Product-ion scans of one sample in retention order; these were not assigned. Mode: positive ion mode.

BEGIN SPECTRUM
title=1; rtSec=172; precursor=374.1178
MZ, relative abundance
221.0330, 0.04
309.0637, 0.04
312.0995, 0.17
312.1401, 0.04
313.0984, 0.05
318.9888, 0.05
326.0557, 0.04
326.1138, 0.20
327.0071, 0.07
327.1208, 0.04
328.0018, 0.05
342.0938, 0.11
372.0844, 0.04
374.1201, 1.00
END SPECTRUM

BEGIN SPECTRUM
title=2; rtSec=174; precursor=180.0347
MZ, relative abundance
154.0863, 0.04
163.0337, 0.04
165.0142, 0.30
166.0203, 0.04
167.0056, 0.05
172.0404, 0.07
180.0368, 1.00
END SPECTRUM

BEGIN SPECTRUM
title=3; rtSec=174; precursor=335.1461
MZ, relative abundance
120.0808, 0.05
136.0753, 0.04
150.0928, 0.18
151.0993, 0.09
152.0917, 0.20
166.0285, 0.05
168.1017, 0.09
182.0641, 0.65
183.0669, 0.12
285.1392, 0.05
300.1678, 0.26
333.1471, 1.00
335.1475, 0.17
END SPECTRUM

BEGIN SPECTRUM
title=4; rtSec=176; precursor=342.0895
MZ, relative abundance
165.9238, 0.12
186.9475, 0.12
196.1582, 0.11
241.0948, 0.11
265.0881, 0.11
282.1204, 0.16
289.1004, 0.16
307.0016, 0.11
314.9607, 0.11
324.8915, 0.10
325.0766, 0.16
326.0659, 0.10
327.0692, 0.51
342.0939, 1.00
END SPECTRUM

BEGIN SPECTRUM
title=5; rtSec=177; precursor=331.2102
MZ, relative abundance
149.0726, 0.31
150.0918, 0.54
151.0995, 0.18
168.1027, 0.18
182.0652, 1.00
183.0697, 0.12
184.0685, 0.06
270.1349, 0.06
296.1460, 0.07
297.1480, 0.39
298.1548, 0.05
300.1704, 0.07
329.1165, 0.28
331.2110, 0.49
END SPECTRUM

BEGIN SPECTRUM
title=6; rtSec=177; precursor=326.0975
MZ, relative abundance
120.0251, 0.46
141.8292, 0.57
171.0419, 0.50
180.0433, 0.45
227.9289, 0.57
251.1071, 0.58
280.1042, 0.85
281.1260, 0.51
282.1217, 0.64
288.0478, 0.46
291.1172, 0.84
311.0722, 0.81
313.0868, 1.00
316.3932, 0.54
END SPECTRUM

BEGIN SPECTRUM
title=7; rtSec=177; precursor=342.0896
MZ, relative abundance
82.9800, 0.03
163.0777, 0.06
212.9482, 0.03
277.0540, 0.04
283.0889, 0.07
297.1523, 0.04
298.1145, 0.04
302.8961, 0.04
324.0691, 0.16
325.0900, 0.05
327.0645, 0.04
328.0380, 0.04
328.0690, 0.07
342.0902, 1.00
END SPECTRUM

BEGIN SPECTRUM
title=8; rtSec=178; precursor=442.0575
MZ, relative abundance
121.0874, 0.04
149.0721, 0.10
151.0940, 0.04
182.0654, 1.00
182.1011, 0.05
183.0672, 0.14
184.0594, 0.04
214.0362, 0.04
256.9047, 0.09
282.1257, 0.07
297.1468, 0.23
300.1727, 0.04
362.1031, 0.12
393.9984, 0.04
END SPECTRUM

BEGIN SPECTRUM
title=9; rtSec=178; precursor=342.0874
MZ, relative abundance
168.0683, 0.08
176.0272, 0.08
203.0374, 0.24
205.0336, 0.07
262.0904, 0.04
289.0998, 0.08
290.1035, 0.03
296.0511, 0.07
297.0609, 0.07
298.0543, 0.04
304.0643, 0.05
324.0703, 1.00
325.0728, 0.24
326.0677, 0.25
END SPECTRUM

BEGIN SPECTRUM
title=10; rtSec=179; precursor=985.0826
MZ, relative abundance
334.0513, 0.08
336.0467, 0.05
364.0635, 1.00
365.0694, 0.21
366.0622, 0.33
367.0640, 0.03
644.0114, 0.33
645.0201, 0.06
END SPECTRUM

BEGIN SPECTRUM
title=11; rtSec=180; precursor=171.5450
MZ, relative abundance
88.9531, 0.08
97.0446, 0.19
98.0475, 0.10
124.0490, 0.08
128.0637, 0.20
132.0047, 0.07
136.0578, 0.11
145.0224, 0.11
145.0524, 0.59
149.0387, 0.23
150.0185, 0.08
158.0650, 0.07
163.0396, 1.00
168.0650, 0.10
END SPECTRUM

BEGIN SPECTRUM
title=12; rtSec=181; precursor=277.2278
MZ, relative abundance
147.0820, 0.05
171.0810, 0.07
172.0844, 0.03
213.1282, 0.15
214.1317, 0.07
215.1432, 0.15
216.1470, 0.12
275.2204, 1.00
277.2283, 0.23
END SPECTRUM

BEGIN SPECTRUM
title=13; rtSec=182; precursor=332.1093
MZ, relative abundance
294.1350, 0.04
295.1425, 0.20
296.1453, 0.06
330.1118, 1.00
332.1090, 0.55
END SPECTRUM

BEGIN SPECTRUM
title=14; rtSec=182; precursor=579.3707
MZ, relative abundance
215.1406, 0.03
272.2012, 1.00
273.2013, 0.18
275.2210, 0.13
476.8614, 0.03
501.9796, 0.03
END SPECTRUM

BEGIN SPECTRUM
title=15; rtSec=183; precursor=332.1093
MZ, relative abundance
248.0596, 0.04
294.1354, 0.04
295.1422, 0.18
296.1449, 0.05
330.1111, 1.00
332.1092, 0.54
END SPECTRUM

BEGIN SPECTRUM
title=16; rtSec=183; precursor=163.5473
MZ, relative abundance
81.0005, 0.42
83.0592, 0.49
108.0547, 0.37
122.0421, 1.00
123.0432, 0.32
138.0094, 0.63
140.0114, 0.55
144.9934, 0.35
150.0295, 0.38
END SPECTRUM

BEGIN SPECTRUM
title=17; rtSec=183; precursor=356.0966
MZ, relative abundance
217.0517, 0.10
252.0708, 0.04
261.0755, 0.08
262.0944, 0.07
287.0567, 0.07
293.9337, 0.04
297.0636, 0.12
297.1551, 0.11
310.1168, 0.05
311.1035, 0.07
328.1043, 0.04
338.0879, 0.43
340.0888, 0.14
356.0996, 1.00
END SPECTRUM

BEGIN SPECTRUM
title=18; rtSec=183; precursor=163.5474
MZ, relative abundance
96.0391, 1.00
103.0300, 0.41
110.0713, 0.37
122.0394, 0.43
124.0629, 0.40
128.0496, 0.49
134.0272, 0.40
136.0610, 0.94
141.0573, 0.39
142.0548, 0.45
145.0651, 0.53
145.1042, 0.43
146.0614, 0.87
153.0367, 0.43
END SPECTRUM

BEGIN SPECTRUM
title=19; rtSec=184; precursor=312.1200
MZ, relative abundance
80.9470, 0.11
193.0337, 0.11
194.0924, 0.09
195.0611, 0.06
202.1257, 0.08
209.1133, 0.15
230.0616, 0.07
232.0748, 0.08
268.9566, 0.10
270.0463, 0.06
271.0974, 0.18
274.1226, 0.07
310.0791, 0.16
312.1211, 1.00
END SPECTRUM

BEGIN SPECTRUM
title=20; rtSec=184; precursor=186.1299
MZ, relative abundance
93.0360, 0.11
99.0584, 0.11
101.0420, 0.07
127.0959, 0.21
128.0937, 0.08
144.9927, 0.11
145.1038, 0.51
146.1068, 0.06
163.1156, 1.00
164.1314, 0.15
181.1332, 0.11
END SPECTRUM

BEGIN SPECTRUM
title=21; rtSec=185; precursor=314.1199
MZ, relative abundance
147.0503, 0.08
149.0595, 0.11
159.0168, 0.07
191.0236, 0.08
201.0572, 0.07
222.1279, 0.08
230.0655, 0.11
231.0789, 0.08
236.9244, 0.07
253.1429, 0.07
257.0268, 0.08
271.1001, 0.13
312.1183, 1.00
314.1165, 0.57
END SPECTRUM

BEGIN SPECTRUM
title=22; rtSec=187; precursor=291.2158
MZ, relative abundance
121.0127, 0.03
153.0002, 0.04
155.0142, 0.05
171.0169, 0.05
215.1225, 0.07
224.1309, 0.07
230.1626, 0.04
233.1158, 0.04
249.0217, 0.05
272.1773, 0.06
291.2198, 1.00
END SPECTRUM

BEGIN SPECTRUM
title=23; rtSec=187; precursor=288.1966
MZ, relative abundance
139.0387, 0.11
144.9624, 0.11
155.1426, 0.09
172.0898, 0.10
204.8899, 0.09
215.1479, 0.06
221.1033, 0.13
239.1127, 0.14
239.9327, 0.06
241.1393, 0.08
271.1937, 0.07
283.0482, 0.07
283.1007, 0.07
288.1994, 1.00
END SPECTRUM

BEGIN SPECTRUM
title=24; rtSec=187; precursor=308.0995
MZ, relative abundance
121.0106, 0.07
137.0089, 0.07
170.9956, 0.04
171.0096, 0.07
179.0167, 0.07
199.0279, 0.05
223.1183, 0.27
227.0464, 0.10
231.0964, 0.08
246.9544, 0.06
258.8641, 0.06
268.1342, 0.07
273.1323, 0.20
308.0978, 1.00
END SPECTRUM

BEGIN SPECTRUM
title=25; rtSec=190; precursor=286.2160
MZ, relative abundance
176.8958, 0.08
213.1222, 0.11
214.1325, 0.12
215.1434, 0.09
230.0645, 0.11
257.0432, 0.08
268.1077, 0.08
284.2884, 0.08
286.2137, 1.00
END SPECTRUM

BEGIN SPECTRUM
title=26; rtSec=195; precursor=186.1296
MZ, relative abundance
75.0240, 0.23
77.0058, 0.07
84.9606, 0.14
85.1003, 0.09
89.0398, 0.09
101.0643, 0.07
121.9947, 0.08
127.0939, 0.58
129.9657, 0.10
145.0806, 0.07
145.1059, 0.51
163.1157, 1.00
165.1204, 0.08
181.1253, 0.29
END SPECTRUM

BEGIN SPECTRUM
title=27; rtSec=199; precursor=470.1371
MZ, relative abundance
90.9771, 0.08
181.0129, 0.13
218.0679, 0.08
262.0923, 0.09
273.0106, 0.09
298.1530, 0.09
324.1324, 0.17
326.0956, 0.09
378.1436, 0.08
383.9244, 0.09
410.1733, 0.08
438.1808, 0.25
440.1805, 0.08
470.1396, 1.00
END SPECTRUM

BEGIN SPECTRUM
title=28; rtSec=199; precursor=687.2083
MZ, relative abundance
224.8007, 0.10
226.9551, 0.09
282.1278, 0.09
297.1473, 0.61
298.1557, 0.25
300.1613, 0.17
328.1120, 1.00
329.1139, 0.16
330.1115, 0.11
331.1295, 0.12
332.1293, 0.09
570.8622, 0.08
641.0090, 0.10
687.2020, 0.38
END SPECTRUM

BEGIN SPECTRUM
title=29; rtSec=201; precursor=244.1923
MZ, relative abundance
80.9478, 0.05
82.0251, 0.08
83.0196, 0.10
85.0644, 0.08
124.0867, 0.07
128.1071, 0.06
169.0902, 0.04
178.9450, 0.08
180.1783, 0.13
181.1595, 0.15
183.1721, 0.08
226.1834, 1.00
227.1808, 0.14
END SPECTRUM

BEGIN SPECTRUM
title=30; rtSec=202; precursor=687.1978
MZ, relative abundance
198.0557, 0.13
298.1174, 0.47
299.1198, 0.12
312.1317, 0.13
313.1402, 0.58
314.1471, 0.14
320.8021, 0.12
329.1236, 0.10
344.1091, 1.00
345.1084, 0.18
346.0652, 0.13
361.0978, 0.12
584.8890, 0.12
642.3552, 0.11
END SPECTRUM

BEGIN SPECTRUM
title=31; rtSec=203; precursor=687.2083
MZ, relative abundance
298.1165, 0.08
313.1466, 0.29
318.9275, 0.11
344.1078, 1.00
345.1100, 0.12
354.8469, 0.07
359.2226, 0.07
377.0833, 0.15
511.9309, 0.08
581.5941, 0.08
620.9980, 0.09
643.0640, 0.08
654.1564, 0.11
687.2100, 0.26
END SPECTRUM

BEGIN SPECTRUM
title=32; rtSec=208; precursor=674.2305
MZ, relative abundance
282.1216, 0.16
285.1469, 0.15
297.1489, 0.71
298.1541, 0.22
300.1672, 0.40
328.1148, 1.00
329.1174, 0.20
330.1124, 0.32
331.1331, 0.16
332.1304, 0.30
365.1265, 0.13
618.8714, 0.13
671.2211, 0.21
674.2272, 0.20
END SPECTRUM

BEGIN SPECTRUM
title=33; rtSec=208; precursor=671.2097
MZ, relative abundance
149.0731, 0.06
282.1211, 0.14
283.1264, 0.08
297.1528, 0.56
298.1528, 0.14
300.1647, 0.13
328.1121, 1.00
329.1174, 0.09
330.1100, 0.12
331.1359, 0.19
361.0929, 0.23
362.1039, 0.08
365.0856, 0.06
671.2047, 0.16
END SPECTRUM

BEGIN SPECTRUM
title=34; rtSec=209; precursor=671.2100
MZ, relative abundance
149.0708, 0.04
182.0645, 0.06
267.1345, 0.04
282.1176, 0.05
295.1322, 0.05
297.1484, 0.49
298.1508, 0.07
300.1654, 0.12
328.1124, 1.00
329.1158, 0.23
330.1091, 0.05
331.1282, 0.13
361.0923, 0.06
671.2133, 0.12
END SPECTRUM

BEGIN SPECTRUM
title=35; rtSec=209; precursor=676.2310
MZ, relative abundance
149.0741, 0.11
152.0892, 0.10
282.1224, 0.16
283.1263, 0.18
297.1457, 0.88
298.1497, 0.16
300.1682, 0.39
328.1142, 0.97
329.1196, 0.34
330.1143, 0.40
331.1341, 1.00
332.1339, 0.10
673.2170, 0.16
674.2311, 0.56
END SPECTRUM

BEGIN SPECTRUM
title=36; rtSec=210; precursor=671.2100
MZ, relative abundance
149.0705, 0.04
182.0640, 0.07
282.1237, 0.11
283.1236, 0.04
297.1490, 0.43
298.1503, 0.08
300.1649, 0.06
328.1134, 1.00
329.1147, 0.22
330.1137, 0.05
331.1313, 0.15
361.0959, 0.13
362.0930, 0.04
671.2119, 0.31
END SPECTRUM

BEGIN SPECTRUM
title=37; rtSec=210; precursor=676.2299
MZ, relative abundance
149.0693, 0.13
182.0641, 0.33
283.1305, 0.12
285.1412, 0.25
297.1453, 0.33
298.1481, 0.32
300.1671, 0.67
328.1139, 1.00
329.1171, 0.18
330.1172, 0.17
331.1320, 0.58
332.1283, 0.15
673.2106, 0.29
674.2363, 0.47
END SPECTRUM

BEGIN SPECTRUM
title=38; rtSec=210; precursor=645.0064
MZ, relative abundance
220.9343, 0.12
255.9569, 0.10
260.9275, 0.16
264.7976, 0.14
292.9139, 0.14
293.0770, 0.12
311.9145, 0.12
411.0798, 0.22
434.7862, 0.13
482.8292, 0.13
596.8486, 0.11
642.3597, 0.11
642.6539, 0.18
645.0074, 1.00
END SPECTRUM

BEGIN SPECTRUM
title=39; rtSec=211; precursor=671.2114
MZ, relative abundance
149.0698, 0.05
182.0636, 0.08
282.1293, 0.06
285.1466, 0.09
296.1353, 0.03
297.1486, 0.45
298.1497, 0.09
300.1678, 0.03
328.1132, 1.00
329.1152, 0.21
331.1287, 0.10
361.0966, 0.16
362.0949, 0.03
671.2159, 0.26
END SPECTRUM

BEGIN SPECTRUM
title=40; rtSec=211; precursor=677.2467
MZ, relative abundance
152.0870, 0.17
269.1492, 0.16
285.1469, 0.21
287.1542, 0.09
297.1504, 0.39
328.1099, 1.00
329.1339, 0.11
330.1156, 0.15
331.1317, 0.65
332.1320, 0.11
400.8159, 0.09
630.9798, 0.09
674.2311, 0.13
675.2476, 0.09
END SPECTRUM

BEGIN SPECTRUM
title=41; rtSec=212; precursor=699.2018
MZ, relative abundance
80.9464, 0.13
297.1508, 0.18
310.1196, 0.59
325.1509, 0.18
351.8578, 0.08
389.9349, 0.07
396.0740, 0.09
447.2085, 0.07
556.7762, 0.09
594.7438, 0.09
615.7836, 0.07
634.9509, 0.08
643.9602, 0.07
644.0164, 1.00
END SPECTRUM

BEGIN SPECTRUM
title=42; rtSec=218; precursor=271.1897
MZ, relative abundance
155.0166, 0.11
180.9317, 0.14
208.9169, 0.06
211.9588, 0.11
212.9838, 0.09
227.1405, 0.09
241.1716, 0.08
271.1895, 1.00
END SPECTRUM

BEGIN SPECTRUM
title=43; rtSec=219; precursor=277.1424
MZ, relative abundance
161.0197, 0.06
204.0601, 0.08
211.9855, 0.07
252.1743, 0.07
275.2155, 0.14
277.1384, 1.00
END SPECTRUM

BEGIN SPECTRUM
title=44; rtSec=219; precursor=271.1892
MZ, relative abundance
125.0986, 0.08
165.9623, 0.06
185.1071, 0.08
195.1465, 0.06
214.1326, 0.08
215.0299, 0.10
215.1454, 0.16
269.1332, 0.06
271.1906, 1.00
END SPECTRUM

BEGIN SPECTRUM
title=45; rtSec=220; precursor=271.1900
MZ, relative abundance
80.9472, 0.12
118.9798, 0.10
150.1386, 0.07
160.9275, 0.06
167.1461, 0.10
192.9163, 0.07
194.9210, 0.07
201.1467, 0.15
213.0897, 0.10
255.1588, 0.08
267.2142, 0.13
271.1903, 1.00
END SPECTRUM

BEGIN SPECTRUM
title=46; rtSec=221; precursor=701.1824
MZ, relative abundance
294.0897, 0.14
295.0939, 0.06
296.0988, 0.14
297.1037, 0.09
299.1187, 0.08
312.0991, 0.21
313.1017, 0.10
327.1298, 0.07
576.7914, 0.05
589.1417, 0.05
592.2136, 0.06
644.0085, 1.00
645.0027, 0.07
646.0471, 0.04
END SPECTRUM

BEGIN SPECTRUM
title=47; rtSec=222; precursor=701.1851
MZ, relative abundance
82.9407, 0.04
294.0864, 0.21
296.1039, 0.35
297.1048, 0.06
299.1284, 0.04
311.1277, 0.05
312.1007, 0.21
314.1020, 0.04
328.1348, 0.05
565.8372, 0.05
573.1163, 0.04
644.0116, 1.00
645.0072, 0.07
684.1645, 0.05
END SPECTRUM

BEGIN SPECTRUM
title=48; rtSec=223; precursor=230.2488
MZ, relative abundance
149.0129, 0.05
166.8274, 0.04
212.2376, 0.11
230.2495, 1.00
END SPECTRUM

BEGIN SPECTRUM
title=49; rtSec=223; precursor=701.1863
MZ, relative abundance
294.0910, 0.38
296.1053, 0.75
299.1259, 0.13
311.1220, 0.10
312.1004, 0.44
327.1220, 0.41
574.8662, 0.07
577.7625, 0.08
589.1790, 0.10
590.1824, 0.10
644.0197, 1.00
645.0150, 0.14
660.9952, 0.07
683.1584, 0.12
END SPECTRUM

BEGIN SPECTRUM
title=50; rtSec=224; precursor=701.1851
MZ, relative abundance
294.0896, 0.34
295.0947, 0.21
296.1037, 0.60
297.1070, 0.12
311.1295, 0.11
312.0955, 0.46
313.1046, 0.10
327.1226, 0.15
589.1815, 0.21
619.2349, 0.08
644.0127, 1.00
645.0109, 0.10
683.1692, 0.12
701.1907, 0.15
END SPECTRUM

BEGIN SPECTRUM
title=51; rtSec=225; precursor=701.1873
MZ, relative abundance
294.0887, 0.16
296.1082, 0.27
297.1080, 0.05
311.1240, 0.11
312.1019, 0.12
327.1238, 0.05
328.1292, 0.06
589.1913, 0.05
619.2258, 0.05
644.0117, 1.00
645.0173, 0.08
683.1781, 0.11
684.1721, 0.07
686.1943, 0.04
END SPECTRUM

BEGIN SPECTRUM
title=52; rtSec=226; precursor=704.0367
MZ, relative abundance
216.9305, 0.05
294.0870, 0.13
296.1077, 0.07
297.1100, 0.05
328.1340, 0.04
387.8475, 0.04
589.1898, 0.08
599.0011, 0.05
623.2610, 0.04
644.0106, 1.00
645.0242, 0.23
670.3448, 0.04
685.1620, 0.05
701.1851, 0.04
END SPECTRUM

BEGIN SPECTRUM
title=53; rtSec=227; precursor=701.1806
MZ, relative abundance
294.0879, 0.26
295.0930, 0.06
296.1051, 0.42
299.1169, 0.09
311.1267, 0.16
312.0978, 0.29
327.1226, 0.08
589.1871, 0.07
604.2075, 0.12
644.0114, 1.00
645.0154, 0.10
683.1728, 0.10
684.1939, 0.09
701.1772, 0.10
END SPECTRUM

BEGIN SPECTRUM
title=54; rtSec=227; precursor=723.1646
MZ, relative abundance
289.1420, 0.05
326.1131, 0.11
328.1357, 0.07
334.0815, 1.00
335.0868, 0.18
346.1482, 0.08
349.0975, 0.06
404.8238, 0.06
563.7700, 0.06
604.7266, 0.05
609.7314, 0.05
661.2209, 0.06
671.0361, 0.05
683.0001, 0.06
END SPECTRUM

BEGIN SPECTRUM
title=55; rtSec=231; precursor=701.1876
MZ, relative abundance
80.9492, 0.07
279.0651, 0.11
294.0888, 0.19
296.0977, 0.07
299.1276, 0.08
313.0953, 0.07
375.2154, 0.09
564.7737, 0.09
569.0829, 0.08
644.0115, 1.00
644.9766, 0.12
645.0186, 0.20
683.2966, 0.08
686.1831, 0.08
END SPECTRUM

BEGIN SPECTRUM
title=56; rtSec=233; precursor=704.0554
MZ, relative abundance
99.9907, 0.07
147.9985, 0.05
276.8977, 0.05
318.0854, 1.00
319.0919, 0.10
393.0505, 0.04
440.2741, 0.05
584.0306, 0.04
613.1970, 0.07
614.1855, 0.06
643.2325, 0.18
644.0127, 0.59
645.0136, 0.18
646.0181, 0.05
END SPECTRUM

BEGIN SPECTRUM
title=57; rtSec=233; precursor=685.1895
MZ, relative abundance
296.1037, 1.00
297.1082, 0.16
299.1200, 0.11
311.1278, 0.36
312.1318, 0.06
314.1429, 0.04
685.1899, 0.06
END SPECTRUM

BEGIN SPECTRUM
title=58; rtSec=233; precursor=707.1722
MZ, relative abundance
89.0599, 0.04
318.0871, 1.00
319.0908, 0.13
320.1282, 0.04
321.1068, 0.09
333.1104, 0.03
336.1012, 0.07
613.1876, 0.06
633.0603, 0.04
643.2186, 0.07
644.0093, 0.45
644.2317, 0.08
646.2458, 0.10
707.1689, 0.31
END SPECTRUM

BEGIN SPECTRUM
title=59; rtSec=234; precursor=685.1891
MZ, relative abundance
296.1046, 1.00
297.1077, 0.22
299.1237, 0.15
311.1285, 0.41
312.1336, 0.09
685.1868, 0.13
END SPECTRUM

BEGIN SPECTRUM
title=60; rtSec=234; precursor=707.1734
MZ, relative abundance
318.0842, 0.59
319.0864, 0.15
320.0973, 0.09
321.1028, 0.15
332.0241, 0.06
334.1072, 0.06
336.0963, 0.07
337.1000, 0.07
613.1850, 0.06
643.2333, 0.08
644.0111, 1.00
645.0121, 0.16
646.2451, 0.10
707.1678, 0.13
END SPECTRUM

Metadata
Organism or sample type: Homo sapiens
Acquired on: maXis
This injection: run type: standard
Study: DrugMetabolism
Tags: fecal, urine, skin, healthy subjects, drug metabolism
